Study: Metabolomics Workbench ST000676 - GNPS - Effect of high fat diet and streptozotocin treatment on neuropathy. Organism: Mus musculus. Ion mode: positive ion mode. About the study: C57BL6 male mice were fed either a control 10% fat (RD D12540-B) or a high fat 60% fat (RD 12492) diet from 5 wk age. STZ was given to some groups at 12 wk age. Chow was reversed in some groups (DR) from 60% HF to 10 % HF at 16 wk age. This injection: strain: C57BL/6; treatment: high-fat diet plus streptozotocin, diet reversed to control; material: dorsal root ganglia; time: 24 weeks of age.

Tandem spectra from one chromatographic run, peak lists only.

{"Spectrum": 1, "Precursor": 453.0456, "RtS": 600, "Mz": [300.3299,310.3451,328.3606,329.3682], "I": [19,5,100,23]}

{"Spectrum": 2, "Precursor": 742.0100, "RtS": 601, "Mz": [468.4197,508.5774,509.5809,576.8697,577.8539,659.9355,706.6821,739.6470,742.0090], "I": [1,1,1,1,24,11,7,1,100]}

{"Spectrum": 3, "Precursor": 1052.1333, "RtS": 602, "Mz": [184.0732,264.2677,265.2716,508.5823,615.6271,624.6328,625.6358,632.6351,633.6402,651.6487,1033.9252,1052.1372], "I": [2,4,2,98,2,3,5,4,8,3,72,100]}

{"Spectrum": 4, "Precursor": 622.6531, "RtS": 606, "Mz": [264.2646,282.3155,284.3317,300.3205,338.3760,356.3861,534.5974,536.5748,536.6201,576.6452,604.6384,605.6008,605.6259,622.6538], "I": [1,2,1,1,3,2,1,1,1,23,11,1,1,100]}

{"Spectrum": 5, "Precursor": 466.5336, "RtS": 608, "Mz": [57.0720,282.3181,284.3371,300.3248,312.3335,312.3616,323.1903,338.3762,338.4013,340.3921,342.3708,356.3907,465.0325,466.5334], "I": [1,2,2,15,1,2,1,1,1,2,1,13,1,100]}

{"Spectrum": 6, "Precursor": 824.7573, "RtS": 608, "Mz": [522.6089,524.4655,524.4857,525.4792,526.4855,547.4710,549.4802,550.4856,551.4971,552.5009,553.4897,553.5112,577.5127,578.5079,579.5251,764.7455,807.7552,824.7560], "I": [2,3,3,4,2,2,9,11,15,13,2,3,4,7,7,2,3,100]}

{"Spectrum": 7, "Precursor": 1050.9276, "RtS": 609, "Mz": [264.2707,401.2951,614.6289,632.6318,650.6567,1032.9237,1050.9298], "I": [7,2,4,22,3,100,80]}

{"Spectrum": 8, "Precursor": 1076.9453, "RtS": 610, "Mz": [264.2691,427.3048,614.6239,630.6188,632.6372,650.6456,1058.9401,1076.9495], "I": [6,3,7,2,21,4,100,80]}

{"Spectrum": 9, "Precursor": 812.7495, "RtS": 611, "Mz": [264.2687,534.5989,632.6323,794.6835], "I": [2,100,8,6]}

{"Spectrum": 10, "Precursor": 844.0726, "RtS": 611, "Mz": [88.1091,177.1656,184.0719,522.6021,534.6187,564.6523,565.6200,565.6438,571.4814,659.5881,659.6187,689.6259,825.8105,825.8297,825.8613], "I": [10,7,100,12,18,31,25,6,25,26,59,7,22,11,30]}

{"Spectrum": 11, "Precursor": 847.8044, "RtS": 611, "Mz": [263.2372,547.4741,548.4769,549.4890,550.4925,551.5034,552.5078,573.4897,574.4926,575.5047,576.5077,578.5229,601.5198,602.5248,604.5391,812.7244,830.7352,845.0469], "I": [3,23,40,41,69,7,13,51,91,56,100,6,9,21,5,5,27,3]}

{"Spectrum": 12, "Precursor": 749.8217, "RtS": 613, "Mz": [102.1272,648.7033,662.7197,749.8204], "I": [19,100,10,74]}

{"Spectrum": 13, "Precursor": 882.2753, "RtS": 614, "Mz": [525.4793,577.8072,577.8280,578.8259,579.8200,580.8304,581.8323,599.5136,600.4929,600.5095,602.5303,610.8812,611.8690,611.8912,612.8911,863.7652,864.7601,882.2742], "I": [9,12,13,21,10,9,9,29,9,6,12,6,6,5,7,11,9,100]}

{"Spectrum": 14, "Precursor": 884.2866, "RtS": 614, "Mz": [184.0769,563.5030,579.8210,580.8384,581.8392,582.8492,585.4948,587.5040,599.5209,600.5060,611.4995,611.8729,611.9013,612.8839,613.8669,613.8845,867.7355,884.2880], "I": [3,8,30,25,7,3,2,3,2,2,3,14,7,11,3,3,7,100]}

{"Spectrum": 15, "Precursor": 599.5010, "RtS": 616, "Mz": [95.0842,243.2131,261.2305,337.2835,520.5666,563.6374,597.5752,599.5046], "I": [1,1,1,1,1,22,1,100]}

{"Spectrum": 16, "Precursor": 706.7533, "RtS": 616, "Mz": [59.0621,184.0713,284.2884,284.2991,340.3616,408.4221,536.5995,550.5798,591.5242,629.5470,648.7053,671.6976,688.7017,688.7430,689.6694,689.7187,706.7542], "I": [3,4,1,1,2,1,1,2,1,2,32,3,1,2,1,7,100]}

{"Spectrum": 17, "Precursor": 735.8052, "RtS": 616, "Mz": [88.1115,184.0724,648.7014,677.7338,718.7473,735.8057], "I": [7,9,100,3,3,45]}

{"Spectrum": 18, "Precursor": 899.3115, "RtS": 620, "Mz": [269.2263,287.2363,313.2747,339.2912,575.4996,576.5044,577.5203,578.5237,599.5011,600.5099,601.5207,602.5241,603.5358,625.5236,626.5244,881.7621,882.7657,899.3147], "I": [6,9,8,8,14,7,100,54,59,29,41,23,8,31,21,26,34,30]}

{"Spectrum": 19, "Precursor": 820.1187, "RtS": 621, "Mz": [536.5952,536.6144,537.6177,537.6389,538.6088,538.6448,539.6235,540.6259,540.6519,547.4552,547.4836,548.4679,549.4879,575.5154], "I": [41,100,63,5,19,9,9,14,2,12,9,7,40,7]}

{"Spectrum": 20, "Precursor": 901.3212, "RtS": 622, "Mz": [575.5136,578.5239,579.5264,596.8597,601.5190,602.5234,603.5338,604.5347,613.8998,629.5543,866.7672,883.7725,884.7817,901.3206], "I": [3,3,4,3,100,60,43,30,4,4,2,9,10,8]}

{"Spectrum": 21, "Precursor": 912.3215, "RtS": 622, "Mz": [536.6053,589.5215,599.4998,601.5289,607.8516,608.8583,609.8707,610.8719,611.8831,612.8830,613.5166,613.8746,613.8962,615.5285,617.5339,854.7280,895.7677,912.3159], "I": [1,1,3,2,21,24,15,9,14,8,2,1,2,5,2,4,2,100]}

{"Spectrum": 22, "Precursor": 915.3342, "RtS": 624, "Mz": [609.8694,610.8756,611.8821,612.8879,613.8942,614.8979,912.4079,915.3380], "I": [11,70,73,55,26,4,2,100]}

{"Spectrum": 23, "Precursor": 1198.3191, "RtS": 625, "Mz": [536.6155,920.2462,920.2963,920.3804,1198.3328], "I": [100,3,11,6,20]}

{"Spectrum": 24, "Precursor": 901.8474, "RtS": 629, "Mz": [339.2869,576.5088,577.5195,578.5252,599.5042,600.5084,601.5216,602.5246,603.5369,604.5397,605.5558,606.5540,627.5359,628.5417,630.5573,866.7739,884.7834,898.9301], "I": [2,3,5,9,6,11,58,100,33,62,2,5,5,12,3,5,33,2]}

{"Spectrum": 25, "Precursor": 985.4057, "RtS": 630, "Mz": [88.1131,102.1280,184.0777,590.5179,827.7351,884.7859,903.7267,927.3221,985.4194], "I": [9,1,3,4,4,14,3,6,100]}

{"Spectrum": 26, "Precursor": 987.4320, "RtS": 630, "Mz": [88.1120,537.6176,610.8773,612.8988,829.7360,829.7742,900.7442,905.7571,927.5681,927.6703,929.7493,984.5471,987.4293], "I": [10,1,1,1,2,1,1,22,1,1,3,2,100]}

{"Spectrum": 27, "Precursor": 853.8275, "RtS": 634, "Mz": [550.4923,551.5016,552.5079,553.5131,554.5149,577.5212,578.5262,579.5283,580.5318,581.5425,582.5471,836.7706], "I": [3,12,29,45,32,13,52,100,88,3,3,3]}

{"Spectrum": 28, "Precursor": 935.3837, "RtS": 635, "Mz": [102.1276,103.0850,577.5193,577.5510,599.4987,613.9026,614.9117,625.4917,628.9268,629.9224,629.9502,630.9160,630.9344,630.9503,881.7623,916.8984,917.9073,935.3902], "I": [45,7,7,4,7,16,10,4,4,17,4,17,3,8,56,4,5,100]}

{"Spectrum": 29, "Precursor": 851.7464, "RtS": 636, "Mz": [549.4888,550.4899,551.5046,552.5077,577.5208,578.5235,579.5304,580.5358,606.5543], "I": [4,7,27,48,56,100,3,6,2]}

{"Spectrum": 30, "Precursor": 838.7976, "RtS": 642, "Mz": [523.4769,537.4884,551.5057,563.7109,565.5195,579.5364,593.5349,593.5636,653.5292,653.5576,779.6145,791.5400,838.7880], "I": [2,11,28,1,46,14,2,4,2,1,3,2,100]}

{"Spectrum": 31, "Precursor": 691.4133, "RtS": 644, "Mz": [301.1399,369.3516,413.2627,565.6322,691.4208], "I": [27,3,100,3,21]}

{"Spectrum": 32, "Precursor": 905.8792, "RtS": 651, "Mz": [265.2521,575.5040,576.5087,577.5201,578.5245,603.5374,604.5410,605.5527,606.5554,607.5680,608.5704,631.5684,632.5726,634.5857,888.8137,902.9446], "I": [2,4,6,8,14,39,70,59,100,4,9,8,18,4,7,2]}

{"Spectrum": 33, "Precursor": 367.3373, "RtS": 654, "Mz": [88.1122,89.1152,147.1166,322.3101,367.3358], "I": [100,35,2,3,31]}

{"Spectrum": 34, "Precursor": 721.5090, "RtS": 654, "Mz": [59.0619,83.0866,397.2621,451.2216,565.6612,580.5361,606.5472,606.5700,689.7530,704.5406,721.5042], "I": [2,1,3,1,2,5,9,6,1,2,100]}

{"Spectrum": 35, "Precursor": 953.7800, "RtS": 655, "Mz": [579.5510,622.3121,846.5265,871.7798,895.7495,953.7845], "I": [3,3,5,100,3,85]}

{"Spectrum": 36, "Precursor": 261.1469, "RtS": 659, "Mz": [98.9752,99.9735,139.0754,142.0213,159.0311,160.0188,160.0348,220.0125], "I": [100,16,13,19,27,14,34,32]}

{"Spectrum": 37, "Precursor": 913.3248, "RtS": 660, "Mz": [599.5036,606.5507,607.8571,608.8618,609.8676,610.8734,611.8768,612.8854,613.8909,614.8996,630.5527,634.5876,656.5850,831.7478,855.7463,909.8647,911.7957,913.3262], "I": [1,1,2,20,23,17,12,8,3,1,1,1,1,1,1,1,1,100]}

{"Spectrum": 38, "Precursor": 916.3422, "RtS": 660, "Mz": [610.8733,611.8810,612.8873,613.8927,614.8953,916.3456], "I": [4,41,39,14,1,100]}

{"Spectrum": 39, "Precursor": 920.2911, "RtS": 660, "Mz": [613.8922,614.8924,615.9012,616.8923,632.8646], "I": [31,97,100,3,3]}

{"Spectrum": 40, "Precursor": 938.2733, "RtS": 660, "Mz": [633.5779,655.5666], "I": [52,100]}

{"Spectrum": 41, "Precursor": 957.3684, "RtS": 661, "Mz": [59.0624,635.5821,635.6065,635.6375,636.5930,636.6132,655.5760,656.5803,683.6204,684.6097,855.8024,871.7651,871.7970,872.7411,872.7763,872.8239,940.8661,957.3787], "I": [4,10,4,2,6,3,2,1,3,2,5,6,4,3,35,5,3,100]}

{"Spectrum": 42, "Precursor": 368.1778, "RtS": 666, "Mz": [88.1125,89.1153,90.1169,102.0877,102.1248,150.0169,199.9598,225.0887,322.3067,323.3023], "I": [100,44,7,3,2,3,4,4,4,4]}

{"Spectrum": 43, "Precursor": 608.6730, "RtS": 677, "Mz": [272.2891,282.3157,286.3118,300.3277,310.3514,312.3633,328.3591,338.3816,340.3930,370.4077,412.4557,436.5009,454.5020,520.5839,606.7507,608.6805], "I": [1,6,5,11,1,1,11,1,1,3,1,1,3,1,1,100]}

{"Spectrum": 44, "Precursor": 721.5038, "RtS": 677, "Mz": [59.0608,397.2837,451.2463,580.5110,580.5388,605.5446,606.5521,721.5067], "I": [3,4,2,1,1,1,18,100]}

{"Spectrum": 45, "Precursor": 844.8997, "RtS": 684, "Mz": [184.0729,547.4710,565.6700,566.6625,659.6055,703.6625,786.5968,786.8414,826.8672,826.9324,827.8771,841.9814], "I": [78,4,4,10,100,4,7,78,4,5,6,4]}

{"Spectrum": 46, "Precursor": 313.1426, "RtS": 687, "Mz": [91.0544,98.9730,105.0306,109.0995,125.0938,149.0230,170.1116,183.0731,205.0833,226.9812,227.9928,239.0767,252.9944,269.0311,281.2447,295.2274,296.1581,313.1416], "I": [80,3,11,3,4,100,3,4,25,5,5,6,5,14,4,5,4,43]}

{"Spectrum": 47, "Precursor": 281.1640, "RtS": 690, "Mz": [121.0280,122.0309,123.0331,149.0224,150.0258,151.0275,205.0851,206.0901,207.0907,281.1648], "I": [4,4,2,57,83,100,4,8,18,24]}

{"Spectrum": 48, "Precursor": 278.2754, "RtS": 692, "Mz": [98.9751,121.0266,149.0226,158.0124,205.0861,218.0705], "I": [13,4,100,25,18,3]}

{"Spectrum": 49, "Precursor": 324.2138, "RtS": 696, "Mz": [86.0986,88.1133,139.0145,149.0229,181.0926,205.0843,223.1067,263.9843,264.0203,264.1719,264.9881,279.1589,282.1403,282.1855,307.1875,307.2501,307.2697,324.2175], "I": [3,4,3,35,5,14,6,4,6,5,4,35,3,4,3,4,6,100]}

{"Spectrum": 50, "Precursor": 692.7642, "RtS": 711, "Mz": [244.2644,272.2959,282.3150,286.3074,300.3283,301.1415,302.1461,310.3496,312.3652,328.3568,413.2682,414.2705,577.5228,604.6779,675.4912,692.7673], "I": [3,1,3,1,1,10,7,1,1,2,22,32,23,1,1,100]}

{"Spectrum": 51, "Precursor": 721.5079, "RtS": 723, "Mz": [59.0632,272.2937,273.3022,338.3762,397.2820,580.5445,606.5543,623.4913,721.4985], "I": [2,2,1,1,1,1,11,1,100]}

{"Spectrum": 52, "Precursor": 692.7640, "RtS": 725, "Mz": [282.3146,286.3090,300.3272,301.1422,302.1455,310.3472,328.3565,370.4047,412.4504,413.2665,414.2698,454.4985,496.5468,538.5931,577.5210,675.4890,692.7631], "I": [2,2,6,11,7,1,59,8,4,21,32,6,2,4,20,1,100]}

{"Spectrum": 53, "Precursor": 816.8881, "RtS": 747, "Mz": [184.0725,185.0755,631.5681,675.6317,729.5579,816.8871], "I": [11,1,3,1,1,100]}
